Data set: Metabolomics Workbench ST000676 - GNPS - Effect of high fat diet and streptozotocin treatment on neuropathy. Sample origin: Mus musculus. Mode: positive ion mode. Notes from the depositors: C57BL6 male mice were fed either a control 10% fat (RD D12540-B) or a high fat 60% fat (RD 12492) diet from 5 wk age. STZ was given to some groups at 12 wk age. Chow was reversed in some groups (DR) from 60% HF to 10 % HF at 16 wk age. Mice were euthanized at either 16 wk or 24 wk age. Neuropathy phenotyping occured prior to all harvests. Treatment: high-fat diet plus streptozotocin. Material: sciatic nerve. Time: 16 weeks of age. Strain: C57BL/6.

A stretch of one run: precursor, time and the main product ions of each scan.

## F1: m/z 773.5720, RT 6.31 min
Ion m/z;Rel. Int. %
771.066;3
755.523;8
632.510;60
631.510;4
588.541;3
509.288;8
508.281;5
389.266;39
388.263;47
386.278;100
385.275;79
340.294;18
339.291;18
337.291;4
336.290;3

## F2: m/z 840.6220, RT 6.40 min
Ion m/z;Rel. Int. %
782.571;30
699.536;68
655.567;100
184.073;3

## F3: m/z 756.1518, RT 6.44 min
Ion m/z;Rel. Int. %
753.632;4
753.579;12
738.637;6
738.587;76
731.613;9
731.585;5
696.490;13
696.449;12
694.526;4
615.522;3
614.522;4
576.540;25
572.471;10
558.518;15
550.474;11
262.253;11
185.083;5
184.073;100

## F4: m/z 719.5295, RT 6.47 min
Ion m/z;Rel. Int. %
604.550;4
578.515;100
577.512;25
576.510;24
186.078;4
185.077;10
184.073;48

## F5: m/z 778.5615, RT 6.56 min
Ion m/z;Rel. Int. %
778.560;100
760.609;17
720.559;9
637.516;43
605.549;4
603.539;1
598.561;8
593.548;3
580.543;2
579.539;1
262.252;4
184.073;8

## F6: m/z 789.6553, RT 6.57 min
Ion m/z;Rel. Int. %
746.479;4
731.604;31
648.505;9
605.552;9
604.539;100
603.536;10
184.073;17

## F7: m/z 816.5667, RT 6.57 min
Ion m/z;Rel. Int. %
816.574;100
758.570;34
675.535;40
631.567;81
184.073;7

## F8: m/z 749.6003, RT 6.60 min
Ion m/z;Rel. Int. %
731.521;9
608.513;47
607.508;4
509.285;9
508.285;5
386.278;100
385.274;71
365.265;36
364.262;49
279.267;4
266.284;4
184.073;5

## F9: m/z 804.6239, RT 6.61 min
Ion m/z;Rel. Int. %
746.567;100
619.562;8
605.552;29
184.073;13

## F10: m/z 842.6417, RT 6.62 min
Ion m/z;Rel. Int. %
784.586;100
657.580;67
184.073;10

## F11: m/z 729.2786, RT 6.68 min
Ion m/z;Rel. Int. %
711.596;100
710.594;39
567.560;11
566.566;3
566.541;4
549.539;35
548.538;26
531.536;5
530.527;7
282.280;4
265.271;12
264.269;32
184.074;4

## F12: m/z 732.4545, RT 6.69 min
Ion m/z;Rel. Int. %
730.274;4
714.600;8
591.526;4
185.076;27
184.074;100
125.000;4

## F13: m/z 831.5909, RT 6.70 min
Ion m/z;Rel. Int. %
813.664;6
773.593;100
772.589;16
772.514;6
772.469;5
735.561;5
731.602;6
730.541;5
651.648;7
648.516;6
646.593;16
646.573;7
645.578;6
633.649;3
632.589;7
632.559;4
490.277;15
490.254;5
185.075;3
184.073;78
124.995;6

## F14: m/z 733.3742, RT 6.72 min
Ion m/z;Rel. Int. %
715.604;3
592.530;3
186.078;6
185.076;21
184.073;100

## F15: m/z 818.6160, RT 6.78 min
Ion m/z;Rel. Int. %
818.609;55
760.583;100
677.548;14
184.072;15

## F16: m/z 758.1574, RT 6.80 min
Ion m/z;Rel. Int. %
185.074;4
184.073;100

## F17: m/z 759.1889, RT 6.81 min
Ion m/z;Rel. Int. %
757.562;4
756.581;3
740.605;5
735.582;6
734.555;5
185.078;13
184.073;100
124.999;3

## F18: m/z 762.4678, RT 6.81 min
Ion m/z;Rel. Int. %
760.161;10
186.078;24
185.076;50
184.073;100
125.000;6

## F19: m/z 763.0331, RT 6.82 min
Ion m/z;Rel. Int. %
760.158;4
186.078;15
185.076;36
184.073;100
125.000;5

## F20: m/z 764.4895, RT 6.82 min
Ion m/z;Rel. Int. %
187.081;11
186.078;49
185.076;52
184.073;100

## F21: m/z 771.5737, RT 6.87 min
Ion m/z;Rel. Int. %
761.589;6
760.585;69
753.603;100
723.491;9
630.545;29
629.540;7
628.538;7
609.564;3
599.501;6
591.554;31
590.549;6
573.543;23
572.538;4
561.544;3
263.255;5
262.252;7
185.076;6
184.073;48

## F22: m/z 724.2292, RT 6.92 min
Ion m/z;Rel. Int. %
583.552;10
583.504;46
582.544;3
580.508;16
390.274;18
364.256;31
361.276;100

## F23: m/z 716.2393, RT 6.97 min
Ion m/z;Rel. Int. %
601.543;28
601.519;11
601.498;11
575.531;100
575.487;53
574.527;11
463.323;58
450.310;10
391.279;4
390.274;36
376.256;9
341.304;21
341.289;4
340.300;33
340.286;19
339.288;69
326.285;16
325.273;18
109.109;5

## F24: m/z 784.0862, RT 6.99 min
Ion m/z;Rel. Int. %
766.650;7
765.628;19
724.511;8
724.480;4
604.568;4
600.521;5
600.493;12
585.549;5
184.074;100
86.095;4

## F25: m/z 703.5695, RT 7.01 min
Ion m/z;Rel. Int. %
703.565;100
562.532;14
561.513;1
391.266;2
390.266;2
365.270;3
364.254;1
340.289;4
339.306;2
339.286;3
314.286;3
313.268;2
312.267;2
310.244;1
265.256;1
184.073;22
124.999;1

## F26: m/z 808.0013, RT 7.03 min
Ion m/z;Rel. Int. %
790.642;9
789.643;100
787.590;9
786.612;5
749.582;16
749.516;15
645.599;26
628.589;11
628.535;6
627.591;49
626.613;5
625.514;9
611.581;8
610.585;5
610.536;5
609.598;6
609.572;10
280.264;5
264.272;5
263.256;7
262.254;15
184.075;25

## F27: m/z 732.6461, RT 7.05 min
Ion m/z;Rel. Int. %
714.608;4
591.532;47
577.516;4
570.573;100
569.569;38
568.565;16
553.517;40
552.562;59
551.559;25
550.558;11
535.507;45
339.292;4
313.275;12
311.258;12
285.300;5
285.243;5
284.297;4
185.075;7
184.073;97

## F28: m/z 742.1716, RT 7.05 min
Ion m/z;Rel. Int. %
724.611;100
724.580;30
627.572;5
627.535;25
603.544;5
601.545;3
601.522;21
580.559;28
562.570;24
562.548;29
552.559;7
544.534;20
532.567;6
287.227;3
282.279;6
278.288;5
278.276;4
264.268;36
184.075;4

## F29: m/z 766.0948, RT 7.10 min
Ion m/z;Rel. Int. %
764.088;5
760.561;8
749.607;8
749.534;6
723.530;12
723.492;19
625.543;32
625.519;41
624.561;17
624.537;33
603.558;6
603.524;12
586.550;6
511.301;4
405.288;10
389.299;11
388.292;100
387.290;81
379.286;26
378.274;39
281.305;9
184.073;20

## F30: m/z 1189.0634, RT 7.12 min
Ion m/z;Rel. Int. %
1189.067;13
1184.052;5
1183.720;29
1183.383;100
1178.047;4
1177.721;10
1139.368;4
1123.728;5
1120.693;8
1120.363;32
1087.350;7
1050.197;7
993.657;5
937.108;7
289.150;4

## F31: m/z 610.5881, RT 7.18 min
Ion m/z;Rel. Int. %
610.584;100
592.567;98
575.509;3
575.486;3
574.555;25
562.557;8
534.525;4
282.279;5
264.268;32
252.268;6
59.063;12

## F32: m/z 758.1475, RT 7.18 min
Ion m/z;Rel. Int. %
739.634;9
617.542;11
596.592;13
596.574;11
595.602;22
595.576;78
594.572;26
579.590;8
579.526;56
578.564;15
577.572;100
576.562;47
575.562;21
561.528;35
561.503;10
339.295;11
337.274;24
313.266;23
266.272;24
265.270;21
264.271;10
184.073;92

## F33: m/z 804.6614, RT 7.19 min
Ion m/z;Rel. Int. %
746.603;100
703.538;5
663.577;11
619.576;7
605.553;4
184.073;13

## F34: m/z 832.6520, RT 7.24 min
Ion m/z;Rel. Int. %
814.647;4
774.600;100
652.606;3
647.599;5
184.073;12

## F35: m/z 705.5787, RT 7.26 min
Ion m/z;Rel. Int. %
687.542;5
564.538;100
563.536;13
562.526;8
393.290;6
392.285;9
391.279;8
390.278;4
367.268;9
366.268;22
365.265;21
364.261;10
342.299;23
341.296;49
340.294;47
339.289;22
316.285;6
315.281;12
314.276;17
313.273;10
312.261;4

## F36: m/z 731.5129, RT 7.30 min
Ion m/z;Rel. Int. %
729.239;3
713.563;9
590.551;60
589.546;15
588.545;14
465.311;6
464.302;8
463.302;5
393.287;21
392.284;52
391.281;52
390.277;25
342.299;44
341.297;93
340.294;100
339.290;48
293.306;3
184.074;13

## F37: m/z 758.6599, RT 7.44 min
Ion m/z;Rel. Int. %
740.629;100
739.632;4
617.551;4
596.594;14
578.579;36
577.575;10
576.572;5
560.568;8
266.275;4
265.272;11
264.268;10
184.073;18

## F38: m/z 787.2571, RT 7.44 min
Ion m/z;Rel. Int. %
769.631;14
768.631;13
606.574;6
589.568;3
588.562;3
185.076;8
184.072;100

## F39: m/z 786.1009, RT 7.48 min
Ion m/z;Rel. Int. %
768.633;53
767.649;8
606.584;15
588.572;12
264.268;4
184.073;100

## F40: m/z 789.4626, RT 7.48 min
Ion m/z;Rel. Int. %
787.102;14
525.374;3
185.076;38
184.073;100
125.000;7

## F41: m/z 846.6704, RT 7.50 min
Ion m/z;Rel. Int. %
788.616;47
661.612;100
184.073;5

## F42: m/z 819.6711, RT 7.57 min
Ion m/z;Rel. Int. %
802.670;28
761.590;33
657.623;36
656.618;6
640.617;20
639.610;24
638.609;6
634.585;100
633.585;10
622.606;7
621.605;5
184.073;5

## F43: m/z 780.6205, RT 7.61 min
Ion m/z;Rel. Int. %
778.106;4
762.578;9
639.569;75
540.346;7
514.328;4
512.314;4
417.336;100
393.335;7
393.295;4
392.292;25
391.321;61
390.275;26
389.304;60
388.290;12
387.287;6
364.261;37
279.265;3

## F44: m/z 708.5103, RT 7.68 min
Ion m/z;Rel. Int. %
708.517;100
663.453;55
607.399;24
551.327;15
495.262;11
184.072;2

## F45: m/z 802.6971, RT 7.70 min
Ion m/z;Rel. Int. %
784.659;100
759.534;4
640.624;50
623.563;28
622.610;48
621.599;11
620.599;5
605.551;67
604.595;24
603.593;7
592.594;4
367.320;3
341.306;28
339.290;29
265.271;8
264.267;8
184.073;19

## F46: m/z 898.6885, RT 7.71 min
Ion m/z;Rel. Int. %
840.647;100
838.604;3
713.646;71
184.074;8

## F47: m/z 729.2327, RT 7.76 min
Ion m/z;Rel. Int. %
589.568;32
589.531;7
588.529;22
587.513;4
462.290;16
446.309;10
392.295;49
391.293;12
390.298;9
390.267;61
340.289;50
339.291;100
292.299;8

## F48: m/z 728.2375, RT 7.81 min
Ion m/z;Rel. Int. %
710.543;5
587.574;9
587.532;70
390.281;44
390.265;23
339.317;7
339.290;100
305.291;13

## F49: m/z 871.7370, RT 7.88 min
Ion m/z;Rel. Int. %
871.739;30
813.684;100
184.073;13

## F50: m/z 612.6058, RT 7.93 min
Ion m/z;Rel. Int. %
612.603;100
595.537;2
595.516;3
577.519;52
339.291;27
313.275;26
264.268;47

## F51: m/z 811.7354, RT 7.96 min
Ion m/z;Rel. Int. %
793.674;100
649.633;10
631.621;52
630.619;12
615.628;3
613.611;19
612.608;4
601.612;3
265.272;10
264.269;14

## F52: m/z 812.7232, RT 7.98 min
Ion m/z;Rel. Int. %
794.678;100
753.587;3
650.643;37
632.628;47
631.621;10
630.615;5
614.613;11
613.610;3
265.271;8
264.268;9
184.073;3

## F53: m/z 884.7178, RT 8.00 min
Ion m/z;Rel. Int. %
839.682;23
826.667;88
826.641;26
826.613;23
824.644;54
811.732;62
808.650;23
699.603;100
660.622;69
646.623;21
184.074;35
59.065;9

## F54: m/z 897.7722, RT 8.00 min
Ion m/z;Rel. Int. %
897.769;70
839.703;100
837.693;11
837.658;9
814.690;4
810.684;5
810.656;3
796.668;8
796.628;5
792.695;7
792.657;24
778.612;5
712.654;16
712.629;42
711.642;7
690.648;12
648.667;6
630.622;9
208.001;6
184.085;3
184.072;6

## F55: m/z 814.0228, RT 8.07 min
Ion m/z;Rel. Int. %
795.680;11
651.647;100
650.645;22
633.637;61
632.635;14
615.626;4
284.295;4
184.073;48

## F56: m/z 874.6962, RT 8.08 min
Ion m/z;Rel. Int. %
816.649;100
689.644;95
184.073;8

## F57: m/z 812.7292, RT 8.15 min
Ion m/z;Rel. Int. %
794.678;12
650.645;100
632.633;60
614.620;3
284.295;3

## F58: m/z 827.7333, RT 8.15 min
Ion m/z;Rel. Int. %
809.693;20
686.617;45
647.642;4
184.074;100

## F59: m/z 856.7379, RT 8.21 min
Ion m/z;Rel. Int. %
856.729;100
838.699;27
798.675;4
780.664;15
694.661;2
677.609;2
676.654;7
675.650;3
674.641;1
659.594;7
658.638;5
657.633;2
636.625;1
618.617;6
600.606;1
423.379;1
395.351;2
339.289;2
264.268;2
59.063;1

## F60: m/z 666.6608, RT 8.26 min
Ion m/z;Rel. Int. %
648.628;100
630.617;34
618.617;11
282.280;4
264.269;30
252.268;7
